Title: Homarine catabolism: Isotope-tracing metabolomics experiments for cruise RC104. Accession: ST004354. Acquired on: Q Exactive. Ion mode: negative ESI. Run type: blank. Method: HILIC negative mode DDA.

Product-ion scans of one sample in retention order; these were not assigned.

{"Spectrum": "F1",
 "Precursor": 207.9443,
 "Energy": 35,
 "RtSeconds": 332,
 "msms": {"51.0803": 2, "61.9871": 100, "141.0735": 2, "164.0789": 11, "168.0495": 4, "170.0675": 2}}

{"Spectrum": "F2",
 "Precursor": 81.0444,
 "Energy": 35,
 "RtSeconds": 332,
 "msms": {"64.0180": 5, "65.0132": 18, "81.0445": 100}}

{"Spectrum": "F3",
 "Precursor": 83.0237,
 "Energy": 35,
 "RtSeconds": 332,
 "msms": {"66.9580": 18, "83.0238": 100}}

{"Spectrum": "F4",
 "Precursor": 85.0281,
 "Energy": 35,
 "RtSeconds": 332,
 "msms": {"52.9601": 5, "68.9550": 32, "78.9573": 6, "85.0282": 100}}

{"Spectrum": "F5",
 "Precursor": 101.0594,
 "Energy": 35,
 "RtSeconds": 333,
 "msms": {"56.9945": 24, "58.0286": 14, "60.9919": 11, "61.9871": 11, "69.0498": 5, "73.0283": 5, "74.9926": 14, "76.1081": 6, "82.9848": 5, "84.9498": 10, "101.0595": 100}}

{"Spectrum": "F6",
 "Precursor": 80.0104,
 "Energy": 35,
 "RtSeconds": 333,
 "msms": {"52.6375": 100, "56.6930": 94, "63.1501": 89, "69.2473": 97, "75.7801": 88}}

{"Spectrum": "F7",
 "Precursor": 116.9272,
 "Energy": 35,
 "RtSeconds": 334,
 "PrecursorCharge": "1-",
 "msms": {"73.0282": 1, "90.0084": 1, "99.9245": 19, "116.9273": 100}}

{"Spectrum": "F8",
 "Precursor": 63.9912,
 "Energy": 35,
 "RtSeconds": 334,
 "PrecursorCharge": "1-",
 "msms": {"63.9612": 1, "63.9913": 100}}

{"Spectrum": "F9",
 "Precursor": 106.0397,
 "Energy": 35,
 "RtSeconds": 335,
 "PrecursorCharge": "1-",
 "msms": {"59.9952": 5, "64.0180": 11, "65.0132": 11, "69.8812": 1, "72.9042": 1, "72.9109": 1, "102.9958": 1, "106.0398": 100}}

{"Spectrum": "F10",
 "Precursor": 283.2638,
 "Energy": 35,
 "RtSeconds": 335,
 "msms": {"283.2641": 100}}

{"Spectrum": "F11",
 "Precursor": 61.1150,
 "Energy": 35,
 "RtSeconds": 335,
 "msms": {"60.9918": 100}}

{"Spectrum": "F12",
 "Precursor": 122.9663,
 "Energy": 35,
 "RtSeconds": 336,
 "msms": {"50.9836": 11, "56.9945": 42, "58.0285": 13, "59.9840": 14, "71.0495": 11, "81.0445": 100, "82.0286": 28, "96.0445": 14}}

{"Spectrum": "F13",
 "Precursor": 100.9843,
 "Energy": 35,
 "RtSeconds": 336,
 "msms": {"56.9945": 100, "58.0286": 25, "60.9919": 62, "68.9017": 24, "83.9601": 26, "84.9499": 26, "87.9709": 22}}

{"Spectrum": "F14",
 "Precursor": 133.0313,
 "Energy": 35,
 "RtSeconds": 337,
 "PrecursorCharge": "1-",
 "msms": {"65.0133": 16, "74.9895": 18, "91.0288": 9, "93.0001": 100, "106.0397": 7, "133.0315": 60}}

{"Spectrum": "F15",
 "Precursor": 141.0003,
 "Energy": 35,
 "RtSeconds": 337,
 "msms": {"62.9955": 8, "63.9612": 41, "74.9925": 100, "81.0727": 9, "104.9408": 7, "141.0004": 23}}

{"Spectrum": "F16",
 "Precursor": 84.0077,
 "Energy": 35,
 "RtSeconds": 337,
 "msms": {"57.0332": 100, "74.9302": 98}}

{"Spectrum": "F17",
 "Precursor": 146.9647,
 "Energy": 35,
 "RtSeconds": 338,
 "msms": {"61.9871": 100, "119.0238": 1}}

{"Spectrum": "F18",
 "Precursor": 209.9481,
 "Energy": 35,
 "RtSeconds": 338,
 "msms": {"61.9871": 100, "63.9612": 4, "64.9690": 5, "92.0493": 2, "141.0006": 22, "146.0965": 1, "156.0116": 18, "209.9486": 48}}

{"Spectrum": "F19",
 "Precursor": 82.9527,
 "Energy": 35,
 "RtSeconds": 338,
 "msms": {"66.9580": 5, "82.9528": 100}}

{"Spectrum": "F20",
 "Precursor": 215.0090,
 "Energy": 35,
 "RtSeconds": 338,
 "msms": {"65.9570": 19, "66.9648": 38, "92.0492": 4, "93.0527": 7, "138.0383": 5, "139.0419": 3, "142.9962": 7, "143.9995": 7, "144.0081": 7, "147.0998": 14, "149.1154": 21, "158.0072": 3, "171.1015": 4, "215.0092": 100}}

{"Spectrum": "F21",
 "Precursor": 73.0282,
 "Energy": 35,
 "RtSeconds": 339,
 "msms": {"56.9376": 2, "61.4546": 2, "73.0282": 100}}

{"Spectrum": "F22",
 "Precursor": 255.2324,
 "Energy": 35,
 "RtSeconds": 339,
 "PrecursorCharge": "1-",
 "msms": {"255.2326": 100}}

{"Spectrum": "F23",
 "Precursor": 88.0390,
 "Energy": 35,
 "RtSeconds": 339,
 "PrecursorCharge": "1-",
 "msms": {"50.0019": 24, "52.7749": 25, "53.6344": 30, "53.7271": 25, "64.7630": 27, "65.6217": 27, "66.2592": 28, "66.3567": 27, "69.1318": 27, "72.1435": 29, "73.2726": 29, "78.8643": 30, "88.0391": 100}}

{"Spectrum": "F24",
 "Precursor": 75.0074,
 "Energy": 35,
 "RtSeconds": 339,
 "msms": {"54.4110": 4, "59.9661": 24, "61.1075": 4, "61.1267": 4, "61.3314": 4, "62.1854": 4, "63.7017": 5, "66.3042": 4, "66.3683": 4, "66.3955": 4, "69.2372": 5, "72.2352": 5, "72.3823": 4, "75.0075": 100}}

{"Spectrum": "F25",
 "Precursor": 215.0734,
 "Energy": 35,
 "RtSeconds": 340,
 "msms": {"65.9570": 10, "66.9648": 20, "92.0492": 3, "93.0526": 3, "138.0386": 3, "142.9963": 3, "143.9995": 5, "144.0081": 4, "147.0997": 9, "149.1154": 12, "158.0071": 2, "159.0106": 3, "171.1021": 2, "215.0734": 100}}

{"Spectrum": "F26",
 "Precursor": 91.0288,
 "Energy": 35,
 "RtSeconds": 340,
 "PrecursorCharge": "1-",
 "msms": {"50.0024": 20, "59.0125": 4, "59.9660": 9, "64.0180": 6, "74.9895": 47, "75.9609": 7, "91.0289": 100}}

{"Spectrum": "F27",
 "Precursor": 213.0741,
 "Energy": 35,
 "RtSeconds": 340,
 "msms": {"63.9612": 10, "64.9690": 20, "65.9684": 1, "92.0493": 3, "93.0527": 3, "136.0427": 3, "137.0462": 2, "141.0005": 3, "142.0041": 5, "147.0998": 7, "149.1155": 11, "156.0114": 2, "157.0152": 2, "213.0779": 100}}

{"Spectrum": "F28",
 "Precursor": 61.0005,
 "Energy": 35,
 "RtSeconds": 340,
 "msms": {"60.9919": 100}}

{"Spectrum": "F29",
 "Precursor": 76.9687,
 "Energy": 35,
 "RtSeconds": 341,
 "msms": {"59.9660": 3, "59.9840": 1, "76.9688": 100}}

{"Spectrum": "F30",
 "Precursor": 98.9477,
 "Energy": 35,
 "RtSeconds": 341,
 "msms": {"78.8731": 1, "82.9529": 4, "98.9478": 100}}

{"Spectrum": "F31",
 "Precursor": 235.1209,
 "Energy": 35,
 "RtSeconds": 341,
 "msms": {"61.9870": 1, "149.0963": 1, "177.0912": 33, "190.0991": 3, "201.0912": 1, "203.0711": 1, "207.1382": 3, "216.1024": 2, "217.0863": 4, "217.1100": 4, "218.0943": 12, "220.0974": 5, "220.1463": 2, "235.1210": 100}}

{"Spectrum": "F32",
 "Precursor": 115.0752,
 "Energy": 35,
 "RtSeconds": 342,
 "msms": {"71.0126": 13, "71.0489": 8, "73.0395": 9, "76.0787": 5, "76.0816": 5, "97.9299": 14, "115.0752": 100}}

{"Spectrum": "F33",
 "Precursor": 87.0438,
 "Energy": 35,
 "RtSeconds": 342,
 "msms": {"58.9587": 3, "63.1660": 3, "64.7405": 3, "66.3089": 3, "70.3353": 3, "71.1351": 3, "78.9134": 4, "87.0439": 100}}

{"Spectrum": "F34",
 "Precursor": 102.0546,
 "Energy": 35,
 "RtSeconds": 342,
 "msms": {"61.9871": 65, "64.8993": 5, "73.0282": 78, "94.8929": 5, "102.0548": 100}}

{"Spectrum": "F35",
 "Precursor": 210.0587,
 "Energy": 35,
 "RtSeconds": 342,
 "msms": {"61.9871": 100, "63.9612": 6, "64.9690": 8, "92.0492": 4, "103.9191": 2, "141.0005": 35, "146.0962": 1, "156.0115": 31, "210.0589": 50}}

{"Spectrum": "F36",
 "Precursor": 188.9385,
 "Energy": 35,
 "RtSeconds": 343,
 "msms": {"56.9945": 96, "59.9841": 15, "61.0744": 3, "61.9872": 4, "65.9971": 3, "103.0580": 4, "106.0398": 6, "120.0559": 5, "147.0667": 8, "162.9592": 6, "188.9385": 100}}

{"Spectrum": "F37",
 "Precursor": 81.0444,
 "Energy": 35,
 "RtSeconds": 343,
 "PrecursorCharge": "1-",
 "msms": {"64.0180": 5, "65.0133": 19, "81.0445": 100}}

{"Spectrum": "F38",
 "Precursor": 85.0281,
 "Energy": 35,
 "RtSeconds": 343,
 "msms": {"68.9550": 43, "85.0282": 100}}

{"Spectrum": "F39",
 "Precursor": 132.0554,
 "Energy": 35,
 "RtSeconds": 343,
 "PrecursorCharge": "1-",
 "msms": {"65.0132": 19, "67.0118": 7, "67.0289": 37, "77.0133": 11, "78.9944": 8, "81.0444": 16, "91.0288": 100, "93.0000": 17, "105.0445": 24, "132.0556": 71}}

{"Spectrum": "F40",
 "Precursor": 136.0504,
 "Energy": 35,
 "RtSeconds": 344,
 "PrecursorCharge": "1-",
 "msms": {"63.9612": 58, "64.9691": 34, "65.9973": 59, "80.8832": 34, "97.1251": 35, "136.0504": 100}}

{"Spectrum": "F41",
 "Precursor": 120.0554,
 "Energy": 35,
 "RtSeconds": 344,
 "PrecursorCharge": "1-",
 "msms": {"61.9871": 18, "93.0332": 6, "109.0278": 4, "120.0555": 100}}

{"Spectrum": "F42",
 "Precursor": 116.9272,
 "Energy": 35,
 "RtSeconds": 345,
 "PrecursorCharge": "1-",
 "msms": {"57.0334": 1, "73.0283": 1, "90.0086": 1, "99.9245": 20, "116.9273": 100}}

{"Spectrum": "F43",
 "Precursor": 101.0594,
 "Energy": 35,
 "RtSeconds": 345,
 "msms": {"56.9945": 35, "58.0286": 8, "60.9919": 19, "61.9870": 13, "74.9925": 14, "101.0595": 100}}

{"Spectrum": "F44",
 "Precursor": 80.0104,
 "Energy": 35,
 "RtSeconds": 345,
 "msms": {"55.7081": 88, "57.5050": 98, "59.4924": 100, "62.7498": 84, "63.9613": 95, "70.1059": 97, "73.7796": 84}}

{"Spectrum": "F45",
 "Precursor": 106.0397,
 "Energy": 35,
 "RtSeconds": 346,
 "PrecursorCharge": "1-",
 "msms": {"59.9953": 5, "64.0180": 12, "65.0132": 17, "69.9997": 1, "75.9091": 1, "79.0287": 1, "106.0398": 100}}

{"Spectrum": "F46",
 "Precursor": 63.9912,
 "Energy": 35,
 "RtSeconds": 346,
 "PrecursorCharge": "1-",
 "msms": {"63.9612": 1, "63.9913": 100}}

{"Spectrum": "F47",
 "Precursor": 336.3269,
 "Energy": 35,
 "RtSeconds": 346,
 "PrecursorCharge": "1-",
 "msms": {"58.0285": 4, "61.9871": 3, "62.9198": 2, "72.0984": 2, "95.0213": 2, "95.9552": 2, "112.9004": 2, "152.1383": 2, "263.8741": 2, "274.8804": 4, "302.0162": 4, "305.8814": 2, "331.2438": 2, "336.3271": 100}}

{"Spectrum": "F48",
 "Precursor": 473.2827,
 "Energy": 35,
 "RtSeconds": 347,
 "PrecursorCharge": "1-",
 "msms": {"61.9870": 2, "78.9577": 1, "103.9359": 1, "156.0592": 1, "158.8011": 1, "172.1877": 1, "192.9128": 1, "205.1590": 7, "269.9723": 1, "317.2791": 1, "329.7470": 1, "457.2509": 4, "473.2823": 100}}

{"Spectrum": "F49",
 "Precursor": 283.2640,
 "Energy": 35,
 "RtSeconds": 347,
 "msms": {"283.2640": 100}}

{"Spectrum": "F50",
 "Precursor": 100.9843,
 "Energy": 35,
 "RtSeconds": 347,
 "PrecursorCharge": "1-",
 "msms": {"56.9945": 100, "60.9706": 17, "60.9918": 55, "61.9870": 30, "73.8875": 17, "74.9927": 21, "75.0940": 18, "76.0646": 17}}

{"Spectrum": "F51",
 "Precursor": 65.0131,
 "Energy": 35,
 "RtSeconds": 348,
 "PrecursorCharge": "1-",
 "msms": {"62.9518": 1, "65.0132": 100}}

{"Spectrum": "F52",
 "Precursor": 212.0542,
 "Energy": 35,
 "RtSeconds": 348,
 "msms": {"63.9612": 50, "64.9690": 100, "92.0492": 29, "93.0333": 4, "134.0266": 5, "136.0426": 23, "141.0004": 40, "146.0964": 40, "148.1121": 61, "156.0114": 23}}

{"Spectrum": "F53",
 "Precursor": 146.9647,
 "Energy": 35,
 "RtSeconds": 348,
 "msms": {"61.9871": 100}}

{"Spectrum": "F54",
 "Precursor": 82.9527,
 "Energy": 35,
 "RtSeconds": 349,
 "msms": {"66.9580": 5, "82.9529": 100}}

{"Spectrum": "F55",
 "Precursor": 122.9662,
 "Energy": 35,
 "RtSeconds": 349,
 "msms": {"52.0181": 15, "56.9946": 55, "58.0286": 17, "59.9840": 13, "79.0611": 15, "81.0445": 100, "82.0285": 35}}

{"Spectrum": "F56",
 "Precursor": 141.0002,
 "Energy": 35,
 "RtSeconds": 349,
 "msms": {"57.9043": 5, "63.9612": 35, "74.9926": 100, "93.0332": 9, "120.9270": 5, "141.0005": 20}}

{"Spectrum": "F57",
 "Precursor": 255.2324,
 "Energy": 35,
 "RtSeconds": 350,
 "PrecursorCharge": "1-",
 "msms": {"255.2327": 100}}

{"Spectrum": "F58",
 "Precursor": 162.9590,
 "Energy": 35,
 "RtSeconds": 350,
 "msms": {"56.9945": 100, "61.9871": 16, "72.9919": 3, "78.9176": 3, "82.0397": 3, "101.0234": 4, "116.9193": 3, "118.9916": 4, "121.0391": 3, "121.0509": 21, "122.9663": 33, "136.0504": 5, "140.9771": 31, "162.9590": 10}}

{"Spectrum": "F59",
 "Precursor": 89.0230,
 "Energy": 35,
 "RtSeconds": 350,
 "msms": {"61.0604": 3, "71.0124": 5, "87.0077": 3, "89.0231": 100}}

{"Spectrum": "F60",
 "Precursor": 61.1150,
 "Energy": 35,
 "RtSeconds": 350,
 "msms": {"60.9918": 100}}
